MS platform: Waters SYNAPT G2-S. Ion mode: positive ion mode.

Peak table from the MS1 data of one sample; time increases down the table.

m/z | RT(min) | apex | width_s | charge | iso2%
791.7441 | 14.54 | 5.1e3 | 21 | - | -
829.1396 | 14.54 | 4.1e3 | 47 | - | -
814.3302 | 14.54 | 3.6e3 | 30 | - | -
826.8947 | 14.54 | 3.6e3 | 47 | - | -
803.9027 | 14.61 | 4.2e3 | 30 | - | -
769.3860 | 14.61 | 3.5e3 | 38 | - | -
821.4043 | 14.61 | 3.3e3 | 30 | - | -
848.0788 | 14.61 | 3.1e3 | 25 | - | -
847.8585 | 14.69 | 4.1e3 | 43 | - | -
814.0613 | 14.69 | 3.8e3 | 47 | - | -
825.4261 | 14.75 | 5.2e3 | 42 | - | -
845.9550 | 14.75 | 5.0e3 | 52 | - | -
822.4223 | 14.75 | 4.2e3 | 42 | - | -
763.1421 | 14.75 | 3.4e3 | 30 | - | -
825.0487 | 14.75 | 2.8e3 | 25 | - | -
769.2329 | 14.83 | 5.4e3 | 59 | - | -
825.6069 | 14.83 | 4.8e3 | 26 | - | -
651.1149 | 14.83 | 4.7e3 | 38 | - | -
769.3303 | 14.83 | 4.3e3 | 51 | - | -
819.2365 | 14.83 | 3.5e3 | 59 | - | -
348.0697 | 14.83 | 3.1e3 | 43 | - | -
824.7581 | 14.83 | 2.3e3 | 35 | - | -
661.0537 | 14.89 | 7.4e3 | 26 | - | -
770.3997 | 14.89 | 5.3e3 | 17 | - | -
845.7472 | 14.89 | 3.9e3 | 30 | 3 | -
847.4045 | 14.89 | 2.9e3 | 25 | - | -
484.1156 | 14.89 | 2.6e3 | 33 | - | -
830.9354 | 14.96 | 3.7e3 | 30 | - | -
839.4285 | 14.96 | 3.2e3 | 26 | - | -
814.4271 | 14.96 | 3.2e3 | 33 | - | -
824.8478 | 14.96 | 2.6e3 | 38 | - | -
843.4221 | 14.96 | 2.4e3 | 25 | - | -
765.4212 | 15.04 | 6.5e3 | 21 | - | -
845.8667 | 15.04 | 4.9e3 | 72 | - | -
746.3699 | 15.04 | 3.9e3 | 33 | - | -
762.2303 | 15.04 | 3.4e3 | 38 | - | -
814.2269 | 15.10 | 6.7e3 | 30 | - | -
769.2461 | 15.10 | 5.8e3 | 54 | - | -
845.9629 | 15.10 | 5.6e3 | 33 | - | -
769.1474 | 15.10 | 4.8e3 | 59 | - | -
828.8731 | 15.10 | 4.6e3 | 35 | - | -
769.0601 | 15.10 | 4.3e3 | 33 | - | -
769.4216 | 15.10 | 4.1e3 | 30 | - | -
828.5935 | 15.10 | 3.0e3 | 33 | - | -
689.0481 | 15.10 | 2.9e3 | 25 | - | -
814.5930 | 15.10 | 2.9e3 | 30 | - | -
798.1681 | 15.10 | 2.4e3 | 33 | - | -
704.9684 | 15.10 | 2.4e3 | 30 | - | -
827.4334 | 15.10 | 2.4e3 | 21 | - | -
813.9595 | 15.18 | 9.0e3 | 21 | - | -
746.5498 | 15.18 | 8.7e3 | 25 | - | -
828.9656 | 15.18 | 8.4e3 | 22 | - | -
759.9693 | 15.18 | 8.4e3 | 17 | - | -
759.8043 | 15.18 | 7.6e3 | 26 | - | -
829.0545 | 15.18 | 7.2e3 | 26 | - | -
746.6362 | 15.18 | 6.4e3 | 29 | - | -
746.4729 | 15.18 | 5.9e3 | 21 | - | -
759.8824 | 15.18 | 5.4e3 | 33 | - | -
760.0539 | 15.18 | 4.9e3 | 30 | - | -
846.1661 | 15.18 | 4.9e3 | 21 | - | -
746.3907 | 15.18 | 4.9e3 | 30 | - | -
828.6885 | 15.18 | 4.7e3 | 21 | - | -
688.9627 | 15.18 | 4.1e3 | 17 | - | -
515.7662 | 15.18 | 3.9e3 | 21 | - | -
798.4200 | 15.18 | 3.1e3 | 42 | - | -
746.1275 | 15.18 | 2.9e3 | 26 | 3 | -
821.5990 | 15.18 | 2.7e3 | 17 | - | -
689.1159 | 15.18 | 2.3e3 | 21 | - | -
239.1137 | 15.25 | 8.5e3 | 50 | - | -
829.7619 | 15.25 | 8.2e3 | 12 | - | -
746.2927 | 15.25 | 7.1e3 | 21 | - | -
829.1063 | 15.25 | 4.8e3 | 38 | - | -
829.1402 | 15.25 | 4.7e3 | 21 | - | -
807.2115 | 15.25 | 4.2e3 | 25 | - | -
759.8951 | 15.25 | 3.8e3 | 34 | - | -
813.8657 | 15.25 | 2.9e3 | 12 | - | -
246.1817 | 15.25 | 2.4e3 | 29 | - | -
754.0644 | 15.25 | 2.2e3 | 16 | - | -
484.7534 | 15.33 | 4.4e3 | 21 | 2 | -
508.7583 | 15.33 | 3.7e3 | 21 | - | -
829.3175 | 15.33 | 3.2e3 | 30 | - | -
133.0977 | 15.33 | 3.1e3 | 26 | - | -
309.1651 | 15.39 | 8.6e3 | 24 | - | -
298.1871 | 15.39 | 8.3e3 | 50 | - | -
747.1932 | 15.39 | 5.8e3 | 24 | - | -
363.1157 | 15.39 | 5.2e3 | 17 | - | -
225.1237 | 15.39 | 5.2e3 | 21 | - | -
291.1551 | 15.39 | 3.8e3 | 24 | - | -
273.1446 | 15.39 | 3.5e3 | 21 | - | -
297.1442 | 15.39 | 3.2e3 | 38 | - | -
205.1548 | 15.39 | 2.7e3 | 34 | - | -
542.1471 | 15.39 | 2.7e3 | 24 | - | -
380.0948 | 15.39 | 2.4e3 | 21 | - | -
115.0872 | 15.39 | 2.1e3 | 34 | - | -
128.0711 | 15.39 | 2.0e3 | 17 | - | -
483.1092 | 15.39 | 1.7e3 | 16 | - | -
104.1077 | 15.39 | 1.7e3 | 21 | - | -
251.1133 | 15.39 | 1.4e3 | 21 | - | -
261.1450 | 15.39 | 1.4e3 | 16 | - | -
404.1746 | 15.45 | 8.2e3 | 16 | 1 | -
360.1845 | 15.45 | 4.4e3 | 21 | - | -
585.1413 | 15.45 | 3.4e3 | 16 | - | -
381.0792 | 15.45 | 3.2e3 | 26 | - | -
442.1292 | 15.45 | 3.0e3 | 21 | - | -
544.1346 | 15.45 | 2.6e3 | 21 | - | -
296.0655 | 15.53 | 2.7e3 | 21 | - | -
423.0883 | 15.53 | 2.5e3 | 21 | - | -
551.2997 | 15.53 | 2.0e3 | 25 | 2 | -
365.1040 | 15.53 | 9.6e2 | 29 | - | -
158.0930 | 15.59 | 4.8e3 | 29 | - | -
162.1128 | 15.59 | 1.6e3 | 65 | - | -
346.3105 | 15.59 | 1.2e3 | 53 | - | -
835.5929 | 15.59 | 9.5e2 | 66 | - | -
761.6018 | 15.67 | 2.5e3 | 24 | 1 | -
799.6179 | 15.67 | 1.4e3 | 29 | - | -
773.6032 | 15.67 | 9.3e2 | 41 | - | -
241.1065 | 15.67 | 8.6e2 | 20 | - | -
781.7152 | 15.67 | 7.7e2 | 29 | - | -
134.1188 | 15.67 | 6.8e2 | 34 | - | -
112.0877 | 15.67 | 6.2e2 | 17 | - | -
413.2644 | 15.67 | 6.1e2 | 29 | - | -
813.6348 | 15.73 | 4.6e3 | 24 | 1 | -
839.6445 | 15.73 | 3.2e3 | 34 | - | -
828.6463 | 15.73 | 1.9e3 | 29 | - | -
802.6292 | 15.73 | 1.8e3 | 29 | - | -
400.9834 | 15.73 | 1.4e3 | 71 | 1 | -
814.6508 | 15.73 | 1.3e3 | 24 | - | -
754.6887 | 15.73 | 1.3e3 | 16 | - | -
664.4527 | 15.73 | 1.3e3 | 17 | - | -
799.6722 | 15.73 | 1.2e3 | 16 | - | -
818.7210 | 15.73 | 9.4e2 | 32 | - | -
766.6797 | 15.73 | 9.1e2 | 29 | - | -
789.6344 | 15.81 | 6.1e3 | 24 | 1 | 21
820.7356 | 15.81 | 5.7e3 | 29 | 1 | -
801.6337 | 15.81 | 5.3e3 | 25 | 1 | -
827.6502 | 15.81 | 5.1e3 | 25 | 1 | -
794.7233 | 15.81 | 4.6e3 | 29 | 1 | -
415.0363 | 15.81 | 4.0e3 | 213 | 1 | 31
846.7510 | 15.81 | 3.0e3 | 29 | 1 | -
787.6087 | 15.81 | 2.8e3 | 17 | 1 | -
326.9657 | 15.81 | 2.7e3 | 86 | 1 | -
806.7190 | 15.81 | 2.6e3 | 20 | - | -
792.7033 | 15.81 | 2.2e3 | 25 | 1 | -
780.7025 | 15.81 | 2.1e3 | 29 | - | -
832.7403 | 15.81 | 1.4e3 | 24 | - | -
324.9854 | 15.81 | 1.3e3 | 79 | - | -
847.7491 | 15.81 | 1.1e3 | 25 | - | -
788.6216 | 15.81 | 9.4e2 | 107 | - | -
825.6914 | 15.81 | 8.6e2 | 20 | - | -
844.7410 | 15.81 | 8.3e2 | 34 | - | -
819.7219 | 15.81 | 8.2e2 | 20 | - | -
766.6945 | 15.81 | 6.8e2 | 24 | - | -
297.0460 | 15.81 | 6.7e2 | 123 | - | -
341.0177 | 15.87 | 7.8e3 | 132 | 1 | 25
808.7359 | 15.87 | 5.9e3 | 25 | 1 | 39
834.7498 | 15.87 | 4.5e3 | 25 | 1 | -
207.0325 | 15.87 | 3.8e3 | 100 | - | -
789.6243 | 15.87 | 3.7e3 | 29 | 1 | -
266.9989 | 15.87 | 3.2e3 | 91 | 1 | -
768.7055 | 15.87 | 2.7e3 | 24 | 1 | -
775.6148 | 15.87 | 2.1e3 | 37 | 1 | -
509.4556 | 15.87 | 1.8e3 | 37 | 1 | -
268.9787 | 15.87 | 1.3e3 | 61 | - | -
599.5016 | 15.87 | 1.3e3 | 24 | - | -
209.0121 | 15.87 | 1.0e3 | 71 | - | -
371.0641 | 15.87 | 8.9e2 | 115 | - | -
835.7720 | 15.87 | 8.4e2 | 29 | - | -
265.0195 | 15.87 | 7.7e2 | 127 | - | -
786.6156 | 15.87 | 7.0e2 | 70 | - | -
120.9826 | 15.87 | 6.9e2 | 49 | - | -
577.1245 | 15.87 | 6.1e2 | 24 | - | -
570.5973 | 15.87 | 5.9e2 | 61 | - | -
848.7679 | 15.93 | 7.8e3 | 29 | 1 | -
796.7360 | 15.93 | 7.6e3 | 29 | 1 | 11
782.7204 | 15.93 | 4.9e3 | 29 | 1 | -
523.4710 | 15.93 | 4.7e3 | 29 | 1 | -
549.4857 | 15.93 | 4.1e3 | 25 | 1 | -
563.5030 | 15.93 | 2.2e3 | 34 | 1 | -
221.0847 | 15.93 | 2.2e3 | 205 | - | -
601.5170 | 15.93 | 2.0e3 | 32 | 1 | -
223.0639 | 15.93 | 1.6e3 | 103 | - | -
535.4703 | 15.93 | 1.4e3 | 37 | - | -
783.7131 | 15.93 | 1.3e3 | 29 | - | -
801.6899 | 15.93 | 1.2e3 | 25 | - | -
489.0541 | 15.93 | 1.2e3 | 124 | 1 | -
521.4545 | 15.93 | 1.2e3 | 49 | - | -
495.4373 | 15.93 | 1.1e3 | 24 | - | -
792.6848 | 15.93 | 9.0e2 | 49 | - | -
578.1251 | 15.93 | 7.1e2 | 41 | - | -
446.1206 | 15.93 | 7.0e2 | 34 | - | -
291.9939 | 15.93 | 6.7e2 | 61 | - | -
487.5081 | 15.93 | 6.5e2 | 71 | - | -
842.7212 | 15.93 | 6.0e2 | 36 | - | -
600.4738 | 15.93 | 5.5e2 | 34 | - | -
822.7522 | 16.01 | 8.8e3 | 24 | 1 | -
429.0880 | 16.01 | 8.3e3 | 103 | 1 | 29
836.7669 | 16.01 | 7.1e3 | 24 | 1 | -
537.4864 | 16.01 | 5.3e3 | 34 | 1 | -
503.1066 | 16.01 | 3.9e3 | 206 | 1 | -
575.5032 | 16.01 | 3.2e3 | 29 | 1 | -
